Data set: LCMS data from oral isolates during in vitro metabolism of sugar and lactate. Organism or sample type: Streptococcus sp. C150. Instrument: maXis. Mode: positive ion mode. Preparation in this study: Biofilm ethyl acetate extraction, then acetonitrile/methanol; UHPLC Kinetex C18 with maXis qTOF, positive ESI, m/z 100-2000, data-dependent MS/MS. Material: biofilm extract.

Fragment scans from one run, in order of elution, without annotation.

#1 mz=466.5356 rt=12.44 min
<productMz>174.9528 184.0715 187.1489 242.2829 243.9431 301.1998 322.3087 330.9626 337.8446 351.2911 401.8353 421.8340 423.1880 441.2015 462.8001 463.3097 464.3170 466.5330</productMz>
<height>76 70 81 186 78 58 55 61 50 71 116 71 76 79 66 84 103 999</height>

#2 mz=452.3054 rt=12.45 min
<productMz>190.1202 216.9133 257.1987 306.2709 336.2372 363.3368 385.8367 387.8487 401.2733 404.7772 406.3363 407.7979 413.2941 424.9506 432.3054 435.4061 450.3130 452.3077</productMz>
<height>108 89 70 76 70 63 71 89 93 119 81 63 76 84 85 87 87 999</height>

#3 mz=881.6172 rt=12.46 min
<productMz>133.9949 134.9943 180.9769 184.0716 200.9476 206.0506 216.9191 388.9194 539.1532 539.1855 543.4794 546.1909 603.9249 727.8513 741.4827 824.5142 879.5024 881.6101</productMz>
<height>149 145 130 121 112 136 103 114 136 108 125 103 114 112 110 110 132 999</height>

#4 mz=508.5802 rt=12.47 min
<productMz>158.9576 184.8907 200.9533 217.0892 222.1888 229.8632 256.2899 265.1330 304.9141 316.0370 384.2004 396.9792 424.0363 444.9721 447.2546 472.2285 506.4914 508.5792</productMz>
<height>94 246 94 102 85 121 92 85 125 117 131 127 88 96 94 131 104 999</height>

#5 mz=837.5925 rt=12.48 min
<productMz>146.9807 184.0714 185.0807 226.9474 264.2654 338.1780 351.3065 378.6814 494.5608 513.2025 520.8547 534.3951 536.5274 537.9205 791.1541 833.6395 835.6224 837.5905</productMz>
<height>57 334 56 66 48 50 48 49 53 53 64 50 50 54 51 68 88 999</height>

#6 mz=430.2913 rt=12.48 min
<productMz>117.0367 121.0625 131.0854 158.9650 184.8827 196.9784 226.9504 239.1831 244.1735 258.0007 302.9574 366.0698 378.8789 394.1928 401.1540 407.7459 411.3304 430.2904</productMz>
<height>157 136 125 146 148 115 280 141 129 125 108 132 160 132 118 127 129 999</height>

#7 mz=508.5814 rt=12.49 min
<productMz>135.0059 174.9031 184.8908 186.8961 210.1896 270.3206 284.3192 305.9195 309.1933 381.3388 397.2531 397.8444 445.3504 465.3646 473.2978 488.3047 506.5695 508.5800</productMz>
<height>86 133 101 100 98 84 92 101 103 88 101 96 92 90 86 84 96 999</height>

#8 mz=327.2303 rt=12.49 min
<productMz>97.0973 109.0624 121.1019 135.1216 185.1263 199.8575 220.2146 240.8511 243.8875 247.1243 267.2731 281.2866 286.2820 286.3125 303.2831 325.2118 325.3103 327.2276</productMz>
<height>104 87 104 139 96 100 87 112 66 116 98 85 77 123 112 351 85 999</height>

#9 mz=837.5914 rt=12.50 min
<productMz>125.0028 146.9845 184.0740 185.0798 190.1670 200.9562 210.0741 217.1010 264.2718 280.0662 405.3221 475.3434 493.3354 654.5790 679.2252 833.6462 835.6829 837.5893</productMz>
<height>104 128 717 122 136 118 106 120 118 104 120 112 108 104 110 176 132 999</height>

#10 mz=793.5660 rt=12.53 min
<productMz>136.1575 146.9820 179.1342 184.0717 281.0894 327.2332 370.7603 372.2602 373.0939 463.0658 466.2877 491.3699 511.2291 588.3320 750.5112 791.5471 791.6282 793.5595</productMz>
<height>88 95 90 386 82 73 94 90 73 75 84 70 84 65 70 72 90 999</height>

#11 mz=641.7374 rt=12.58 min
<productMz>264.2652 266.1060 281.2095 282.2718 283.2658 332.2902 333.2965 333.6510 334.3015 354.9113 521.3812 573.1815 573.3053 621.6005 623.4577 638.3441 638.4799 641.7317</productMz>
<height>81 78 96 88 76 999 284 86 91 83 78 78 76 76 81 76 75 86</height>

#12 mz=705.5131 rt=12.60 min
<productMz>115.1176 121.1084 184.0258 184.0730 206.1723 242.0447 325.2701 326.2794 378.2833 379.1887 458.2393 486.1652 562.5319 563.5350 564.5446 703.4418 703.5762 705.5114</productMz>
<height>46 55 53 310 45 63 67 59 72 43 44 46 44 175 90 49 276 999</height>

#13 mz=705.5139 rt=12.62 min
<productMz>97.1012 184.0727 185.0744 251.2429 325.2717 326.2695 327.2772 343.2364 378.2780 391.7743 533.3466 561.5088 562.5326 563.5354 564.5464 703.4683 703.5712 705.5104</productMz>
<height>51 999 79 55 121 51 49 48 49 72 50 57 53 186 64 51 247 403</height>

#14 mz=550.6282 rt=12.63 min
<productMz>107.9636 265.2563 265.2823 287.1581 298.3445 352.9011 355.9659 376.2260 411.3830 412.3885 484.2101 491.3042 508.3492 534.3921 547.3640 548.8456 549.0787 550.6274</productMz>
<height>66 71 63 84 61 66 74 59 263 93 70 63 57 91 70 71 57 999</height>

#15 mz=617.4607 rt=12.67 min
<productMz>151.1281 260.9432 286.9352 291.9333 326.2258 455.9983 464.9004 476.4153 477.9978 483.1897 540.0016 544.3781 558.0241 583.4760 597.3654 615.3569 615.4908 617.4581</productMz>
<height>63 47 57 58 45 67 47 53 75 54 75 45 55 47 58 79 94 999</height>

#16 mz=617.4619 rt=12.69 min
<productMz>107.9614 173.0800 255.2172 267.9401 274.9372 289.2221 336.9563 393.9688 451.2744 475.9922 477.9902 478.1110 558.0022 568.7064 602.0236 609.7047 615.3960 617.4560</productMz>
<height>128 219 128 109 117 115 119 130 136 151 136 121 151 122 122 124 172 999</height>

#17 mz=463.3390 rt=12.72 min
<productMz>127.1098 135.9996 180.9591 200.9673 274.2282 285.1379 303.8307 333.2440 346.0070 391.8212 419.2874 425.3410 439.2808 460.3246 461.2890 461.3239 461.3983 463.3385</productMz>
<height>225 264 323 260 240 211 289 235 323 220 353 181 255 260 211 225 181 999</height>

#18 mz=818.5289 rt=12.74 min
<productMz>150.1330 184.0731 185.0762 473.3147 482.9185 489.2239 489.3516 490.3655 506.3630 545.1216 661.4539 666.4781 814.4302 814.7029 815.6156 815.6874 816.6711 818.5333</productMz>
<height>126 999 179 134 124 148 117 148 181 148 150 130 134 216 146 410 192 222</height>

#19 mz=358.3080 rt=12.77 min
<productMz>107.9676 184.0743 213.0468 220.9396 251.1670 312.2837 315.2273 315.3015 316.2281 333.2989 338.3461 341.3054 342.2965 355.3239 356.2924 358.3079</productMz>
<height>142 260 94 92 96 94 65 69 44 102 110 73 92 60 121 999</height>

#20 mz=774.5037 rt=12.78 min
<productMz>184.0729 226.9530 244.9702 245.9804 267.2729 362.9410 455.3681 467.3843 498.8985 553.2369 577.5450 602.5369 770.5346 770.5771 771.8981 772.0238 772.6237 774.5068</productMz>
<height>186 81 81 71 75 76 71 69 70 78 74 76 94 107 69 75 76 999</height>

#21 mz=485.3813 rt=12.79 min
<productMz>134.9989 200.9505 257.2116 276.9574 280.9074 335.9162 373.3247 400.2056 427.2714 445.2409 445.3016 447.2715 447.3726 463.3573 482.3505 483.3345 485.3813</productMz>
<height>56 77 52 32 55 48 42 49 57 64 132 50 64 67 43 56 999</height>

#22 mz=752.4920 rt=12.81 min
<productMz>144.0770 164.0083 304.9210 344.8641 353.9110 431.9244 589.5551 613.5466 666.4905 711.5174 712.5325 725.5570 748.5402 748.5826 749.5405 749.5595 750.5096 752.4893</productMz>
<height>72 59 61 75 59 65 73 104 61 86 88 85 60 73 75 67 94 999</height>

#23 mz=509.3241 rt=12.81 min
<productMz>123.1185 134.0617 166.0838 177.1658 223.1539 226.9516 236.1332 242.9651 280.3026 308.8922 398.2689 401.2732 446.3291 466.3393 469.2664 490.5322 494.4055 509.3230</productMz>
<height>116 142 116 118 95 97 116 103 128 93 109 146 120 107 113 93 95 999</height>

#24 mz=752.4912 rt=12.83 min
<productMz>126.1378 164.0074 184.0706 186.0696 290.1841 363.2493 447.3679 467.2678 515.7341 559.5173 611.5455 694.4962 709.5152 712.3580 719.4722 727.5877 750.0148 752.4880</productMz>
<height>120 115 232 106 121 103 96 99 101 103 106 121 118 133 106 136 172 999</height>

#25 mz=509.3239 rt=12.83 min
<productMz>158.9597 233.1880 251.2362 256.2578 256.2961 261.1104 270.9816 288.9682 310.8398 313.9916 362.2069 403.2048 466.3282 467.3452 499.4182 506.5284 507.3215 509.3186</productMz>
<height>128 134 202 159 180 141 144 128 189 220 189 128 192 162 180 137 217 999</height>

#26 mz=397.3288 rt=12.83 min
<productMz>107.9634 125.0026 174.0093 183.2057 184.0715 209.0338 250.2467 260.2717 331.9554 371.2393 379.2473 380.2781 383.1281 387.7582 389.2513 395.2756 395.3508 397.3294</productMz>
<height>68 102 74 85 68 80 89 99 92 71 89 69 78 114 92 71 72 999</height>

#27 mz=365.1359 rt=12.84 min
<productMz>107.0884 135.1190 175.1398 184.0715 184.8894 226.9435 251.1246 305.0424 327.2655 360.1267 363.2491 363.3290 365.1366</productMz>
<height>83 97 100 133 126 205 149 114 81 89 999 110 503</height>

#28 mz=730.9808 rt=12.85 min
<productMz>111.1188 144.0746 184.0739 307.2956 308.2984 325.2788 546.4650 589.5555 590.5549 591.5654 660.7469 668.4911 708.9679 727.5536 728.0034 728.2913 728.5726 730.9771</productMz>
<height>45 35 52 39 38 36 34 184 59 123 34 68 34 71 44 34 73 999</height>

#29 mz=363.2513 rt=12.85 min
<productMz>135.0081 149.0173 158.9678 168.8627 169.1111 184.8933 216.9249 226.9519 251.1253 293.8980 325.2058 359.7492 360.7993 361.2342 363.2486</productMz>
<height>107 109 113 103 119 93 85 224 164 79 103 53 79 67 999</height>

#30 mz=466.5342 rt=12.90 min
<productMz>148.1038 155.1093 219.2089 223.0648 243.2909 254.9090 265.9503 269.2384 277.0766 320.8600 386.9987 394.2163 405.2419 409.2299 423.3481 444.3049 464.1634 466.5340</productMz>
<height>65 79 68 69 111 72 76 75 79 66 69 87 75 75 66 104 85 999</height>

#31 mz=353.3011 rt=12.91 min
<productMz>104.1027 124.9980 135.0046 159.0854 184.0729 185.0735 231.0324 247.2337 264.2672 265.2721 266.2783 276.1335 308.2280 311.2756 313.3000 331.3029 343.2806 353.3014</productMz>
<height>79 151 72 61 999 119 64 68 776 70 117 66 64 66 106 158 160 784</height>

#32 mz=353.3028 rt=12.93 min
<productMz>95.0892 101.0426 121.1037 125.0010 165.0390 184.0758 185.0753 185.1317 186.0767 190.1698 218.9262 264.2730 265.2762 313.2636 313.2956 331.3108 343.2760 353.3064</productMz>
<height>82 86 90 236 78 999 79 80 76 86 76 545 199 98 76 241 78 605</height>

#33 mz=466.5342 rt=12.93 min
<productMz>109.1035 117.0879 135.0051 159.0803 189.1666 242.2852 243.9501 301.0734 301.1770 363.2779 381.2512 405.3482 440.3186 448.3459 463.3472 464.3502 464.4359 466.5395</productMz>
<height>154 115 154 115 131 104 102 120 104 129 102 102 108 174 149 133 133 999</height>

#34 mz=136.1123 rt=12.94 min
<productMz>91.0609 93.0583 94.0670 104.0554 105.0607 106.0682 107.0756 115.0573 119.0756 120.0838 121.0928 121.1190 122.0951 123.0034 123.1005 124.0940 134.1006 136.1163</productMz>
<height>41 15 18 23 17 65 26 22 30 137 485 21 94 10 27 11 116 999</height>

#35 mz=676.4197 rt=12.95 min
<productMz>135.0103 184.0751 243.2990 283.2854 326.2801 327.2980 425.9583 472.9173 642.3066 642.4448 642.8007 642.9470 643.0621 643.4490 643.9545 644.4443 672.9440 673.4506</productMz>
<height>51 57 54 52 54 73 50 52 67 999 63 884 56 223 114 78 56 85</height>

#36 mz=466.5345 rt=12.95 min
<productMz>201.1745 215.2646 221.1354 242.9298 259.8698 262.9589 268.1512 270.7681 337.2272 355.2308 381.3444 386.2132 422.4781 423.3415 424.3369 434.3457 448.3140 464.3652</productMz>
<height>573 573 786 733 586 772 759 520 600 520 772 653 533 919 999 772 573 666</height>

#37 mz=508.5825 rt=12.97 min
<productMz>169.0514 184.8934 189.1720 200.8773 200.9648 226.9488 227.1682 233.9128 238.1384 267.1798 268.2284 270.9865 271.3306 355.0643 381.3070 488.2659 500.4300 506.3779</productMz>
<height>983 902 790 854 918 741 773 838 709 967 725 902 999 870 886 902 983 967</height>

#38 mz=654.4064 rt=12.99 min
<productMz>109.1051 147.1165 182.1992 270.9849 287.2490 320.1190 349.1836 356.9919 368.3391 620.3036 620.4166 620.9194 621.0076 621.1614 621.4198 621.9282 637.5825 642.9406</productMz>
<height>77 64 63 64 66 64 63 72 65 67 999 543 85 70 267 183 68 64</height>

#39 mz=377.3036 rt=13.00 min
<productMz>97.1041 131.0911 150.1421 222.9485 230.0710 243.9492 249.1428 263.9869 295.3022 309.2036 309.2316 317.2849 323.9046 357.3154 361.2991 375.1693 375.3004 377.3074</productMz>
<height>196 154 146 139 161 164 131 119 156 117 126 216 159 126 117 179 121 999</height>

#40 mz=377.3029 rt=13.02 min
<productMz>149.0230 152.9947 184.0661 218.9639 226.9545 243.9338 264.9320 291.9395 316.2705 316.3802 332.1840 334.9646 348.1760 375.1841 375.2419 375.3923 377.3038</productMz>
<height>112 108 102 64 116 80 88 74 104 46 126 98 56 72 126 96 999</height>

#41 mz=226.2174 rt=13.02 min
<productMz>101.9493 115.9603 117.9815 140.9953 143.1182 143.9599 158.9624 167.1782 181.1616 184.2255 187.9639 224.1301 226.2153</productMz>
<height>93 117 111 121 68 107 214 91 97 111 97 133 999</height>

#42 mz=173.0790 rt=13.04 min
<productMz>113.9587 128.0606 135.1121 155.0744 159.1053 160.0959 171.0863 173.0767</productMz>
<height>76 56 117 66 59 40 55 999</height>

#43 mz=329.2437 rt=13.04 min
<productMz>109.0996 125.0938 138.1364 151.1099 195.0499 198.2202 243.9399 262.1373 268.2720 272.2640 286.1569 286.2762 286.3320 326.3480 327.1596 327.2276 327.3446 329.2422</productMz>
<height>70 74 101 93 73 82 70 73 78 93 85 105 87 84 90 188 88 999</height>

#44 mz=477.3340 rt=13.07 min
<productMz>173.0731 183.1681 217.1041 251.1196 270.9733 321.1789 391.2186 417.3578 418.3098 435.3188 437.3312 457.3636 458.4136 460.2605 475.3208 475.3931 475.4022 477.3317</productMz>
<height>66 56 51 49 67 52 49 102 54 89 59 67 68 65 405 52 62 999</height>

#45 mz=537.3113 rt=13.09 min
<productMz>182.1299 195.1390 228.0563 282.2852 296.9014 299.1690 332.2566 363.2874 449.3867 455.3381 480.3505 494.3306 495.3534 511.3326 513.2741 534.4222 535.3906 537.3048</productMz>
<height>114 102 104 118 112 106 96 92 108 128 98 168 184 106 180 110 150 999</height>

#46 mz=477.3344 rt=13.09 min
<productMz>137.0065 159.1230 213.1369 222.1472 270.9796 311.1944 380.2899 384.8521 393.2170 417.2929 421.2896 434.2752 435.3146 437.3089 437.3434 462.3509 475.3220 477.3322</productMz>
<height>69 90 81 83 72 85 68 68 80 65 74 129 65 97 73 70 448 999</height>

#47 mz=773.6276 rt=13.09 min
<productMz>110.1010 121.0996 151.1492 156.1122 184.0736 195.0989 200.9532 329.2375 401.2931 465.2225 489.3585 491.3611 517.3804 518.3929 602.5170 605.4908 659.1163 773.6262</productMz>
<height>106 107 106 116 363 210 107 201 114 220 130 184 133 126 141 116 111 999</height>

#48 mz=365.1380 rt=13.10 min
<productMz>130.0685 158.9674 184.8852 226.9509 229.0100 242.8534 243.0891 278.2239 283.2959 318.1811 360.2515 361.6884 363.2580 365.1363</productMz>
<height>79 175 101 181 94 61 65 72 90 77 83 52 131 999</height>

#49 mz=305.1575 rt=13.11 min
<productMz>120.0856 133.1025 230.1681 239.1091 247.1304 265.0910 289.2020 299.9235 303.1912 305.1573</productMz>
<height>74 36 54 53 79 55 49 49 118 999</height>

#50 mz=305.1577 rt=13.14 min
<productMz>123.0456 135.0012 173.1072 187.1490 230.1680 269.2188 271.2439 284.0199 288.1638 290.1774 303.1444 303.2343 305.1559</productMz>
<height>85 95 91 61 65 88 65 86 53 76 68 90 999</height>

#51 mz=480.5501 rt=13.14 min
<productMz>166.0658 195.0334 226.9486 242.2787 256.9594 296.9082 326.2763 345.8778 420.3313 437.0188 437.3184 438.2886 449.2981 461.3286 477.3268 478.3279 478.4018 480.5475</productMz>
<height>103 80 82 71 70 65 73 83 76 74 94 73 95 67 174 135 67 999</height>

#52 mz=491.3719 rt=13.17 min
<productMz>160.1161 170.8963 226.9497 270.3169 352.9080 371.1779 431.3455 432.3505 444.0067 450.5009 467.8142 487.7851 487.9742 488.3318 488.8316 489.3321 489.8351 491.3654</productMz>
<height>25 23 36 35 34 23 41 25 27 27 25 29 25 799 999 413 93 112</height>

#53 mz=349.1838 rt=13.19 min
<productMz>150.1232 177.1287 184.0737 185.0720 218.9228 232.1378 232.9299 247.2398 255.8726 264.2671 265.2723 280.1360 282.9510 333.1532 346.2995 347.1815 347.3521 349.1836</productMz>
<height>118 73 80 111 46 64 95 102 84 235 95 78 103 64 70 100 75 999</height>

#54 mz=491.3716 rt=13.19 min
<productMz>200.9561 216.9219 226.9535 243.1171 270.3173 270.9805 288.9244 400.0502 462.3123 476.3981 478.3331 488.2647 488.3319 488.3766 488.8324 489.3329 489.8434 491.3694</productMz>
<height>62 41 58 46 43 44 49 43 51 43 47 57 999 80 869 406 47 143</height>

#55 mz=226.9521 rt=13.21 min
<productMz>98.9712 103.9424 104.9227 116.9678 146.9483 158.9649 170.9538 171.0839 193.1564 213.1225 225.1384</productMz>
<height>736 999 583 889 736 597 749 333 889 444 916</height>

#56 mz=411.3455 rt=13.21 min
<productMz>111.1171 136.0067 150.1242 183.1143 184.0690 213.0382 218.9081 249.1525 259.2456 262.2471 275.9382 277.8988 300.3683 301.1414 374.7758 391.3528 409.3411 411.3421</productMz>
<height>83 80 89 84 56 61 62 75 64 59 65 92 87 61 93 61 71 999</height>

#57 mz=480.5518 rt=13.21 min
<productMz>184.0771 224.1123 226.9547 229.2722 243.9309 284.3287 329.2056 432.3013 432.8643 436.3993 437.3652 444.8102 446.3040 463.4687 477.4805 478.2811 478.3283 480.5488</productMz>
<height>98 113 80 87 87 98 92 83 83 87 92 105 108 120 107 92 173 999</height>

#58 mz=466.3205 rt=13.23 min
<productMz>109.0976 129.9822 135.0005 173.0784 175.1530 242.2792 243.1761 260.9540 262.9598 289.1139 299.1622 380.2667 394.3506 405.3459 429.8467 463.3404 464.3397 466.3186</productMz>
<height>75 58 141 70 63 112 57 63 70 87 61 70 60 68 68 147 117 999</height>

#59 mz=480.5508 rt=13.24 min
<productMz>119.0866 184.0095 226.0680 226.9447 256.3122 257.3040 277.1726 278.1443 338.3535 360.3234 394.2591 405.2738 429.7230 439.2726 444.3006 477.3303 478.3358 480.5501</productMz>
<height>77 78 69 69 69 87 86 71 78 79 119 79 82 98 81 218 361 999</height>

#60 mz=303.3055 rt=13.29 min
<productMz>154.0848 166.0890 240.1503 255.1124 264.0615 301.1344</productMz>
<height>963 999 607 696 589 963</height>

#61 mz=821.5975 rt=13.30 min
<productMz>143.0849 184.0689 226.9485 255.9458 333.9455 346.8033 355.2787 449.3023 460.3673 480.3418 542.4852 546.8272 549.0311 638.5971 705.4907 818.6280 819.5865 821.5967</productMz>
<height>56 150 61 56 55 61 61 65 55 60 55 59 55 101 59 60 64 999</height>

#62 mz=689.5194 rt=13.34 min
<productMz>158.9588 184.8825 217.1067 226.9501 236.9044 281.2796 326.2799 329.2921 343.1255 395.0978 521.8994 549.4328 549.4981 550.4893 551.5228 687.4485 687.5334 689.5161</productMz>
<height>16 14 13 16 16 17 16 13 14 16 15 14 21 18 23 18 19 999</height>

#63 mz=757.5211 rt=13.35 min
<productMz>135.1099 150.1274 158.9614 175.1319 184.0724 226.9488 259.0821 284.9061 362.9233 377.2107 421.8097 579.5217 590.5789 632.8851 690.5208 754.0648 754.5535 755.5278</productMz>
<height>172 234 225 149 999 197 158 137 142 147 174 131 137 147 225 140 151 250</height>

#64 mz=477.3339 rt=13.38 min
<productMz>135.0017 192.0487 193.1535 254.1247 270.9761 273.2470 274.1491 343.2656 389.2648 409.2982 435.3259 436.9689 437.3059 458.8229 474.3110 474.9957 475.3242 477.3369</productMz>
<height>266 244 233 196 181 218 181 192 211 204 189 181 207 222 252 204 699 999</height>

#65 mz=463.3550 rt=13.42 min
<productMz>107.9657 142.0608 158.9599 184.8826 216.9163 226.9547 240.2676 259.9155 260.9596 328.9128 332.1734 379.8207 394.8410 430.9205 460.3290 461.2521 461.3402 463.3546</productMz>
<height>109 101 120 101 105 167 129 137 116 103 107 120 126 176 212 107 664 999</height>

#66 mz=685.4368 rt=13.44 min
<productMz>184.0757 200.9590 226.9488 244.9765 257.2308 292.2664 330.8435 344.8717 381.8831 408.2885 448.2951 462.2956 494.5695 497.2641 617.5082 618.3503 618.5681 685.4347</productMz>
<height>34 37 43 38 41 34 36 36 35 36 47 39 34 36 34 42 35 999</height>

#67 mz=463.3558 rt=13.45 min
<productMz>135.0036 139.0783 174.0014 184.0771 200.9518 216.9191 257.9399 262.8889 311.0121 326.9707 391.2820 407.3802 421.1889 446.3798 460.3781 461.3347 461.3737 463.3550</productMz>
<height>93 97 122 98 109 88 116 82 97 79 100 86 107 82 529 531 309 999</height>

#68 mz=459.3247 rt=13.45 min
<productMz>154.0849 202.8906 204.1796 226.9548 228.1075 245.0824 252.0132 252.8701 254.1979 255.9811 393.3752 417.3217 418.3239 419.3244 456.3583 457.3112 457.7326 459.3182</productMz>
<height>190 209 214 214 200 279 200 195 237 251 260 209 358 232 190 664 335 999</height>

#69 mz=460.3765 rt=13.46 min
<productMz>144.0915 200.9507 257.9305 260.8858 265.9651 321.0350 354.9193 386.3455 392.9808 422.3090 440.3582 442.7964 444.2927 457.3050 457.3431 458.0394 458.3164 460.3745</productMz>
<height>95 91 83 82 82 96 69 82 82 80 74 120 135 72 174 67 67 999</height>

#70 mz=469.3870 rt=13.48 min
<productMz>163.1145 200.9510 242.2802 265.9667 270.3206 280.8062 301.8050 309.2493 328.2352 336.9276 360.2897 426.3344 427.2845 466.5319 466.8083 467.3443 467.5375 469.3851</productMz>
<height>19 34 23 50 20 23 23 19 22 22 20 19 23 119 20 33 101 999</height>

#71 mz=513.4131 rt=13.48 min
<productMz>135.0036 173.0838 174.9320 189.0547 214.0767 235.1405 362.9374 403.3374 405.3223 442.8717 452.3453 470.9108 473.3065 475.3153 476.3248 510.3202 510.8431 513.4108</productMz>
<height>51 75 45 47 46 43 47 55 58 44 45 53 57 130 46 57 47 999</height>

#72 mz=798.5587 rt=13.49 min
<productMz>121.0866 134.0941 135.1066 136.1115 137.1152 158.9687 184.0728 185.0776 200.9535 213.1142 226.9502 227.9603 405.3223 514.2581 591.5182 663.4467 664.8828 796.5809</productMz>
<height>39 57 30 999 148 28 123 35 70 28 30 30 33 27 47 27 34 35</height>

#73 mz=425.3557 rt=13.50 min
<productMz>135.0730 158.9650 199.1491 210.1405 226.9578 237.1621 256.2965 270.9689 271.2180 288.2317 301.1450 341.1858 361.1893 365.2554 409.3470 422.3427 423.3633 425.3591</productMz>
<height>70 58 102 60 74 58 68 79 82 55 74 45 86 45 48 50 146 999</height>

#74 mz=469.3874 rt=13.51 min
<productMz>129.9846 135.0059 191.0270 200.9502 216.9251 226.9577 265.9634 292.9370 332.9646 333.9567 363.2535 385.9268 466.2536 466.5301 467.3669 467.4491 467.5348 469.3865</productMz>
<height>59 55 59 56 56 48 48 52 48 50 63 55 46 168 63 50 149 999</height>
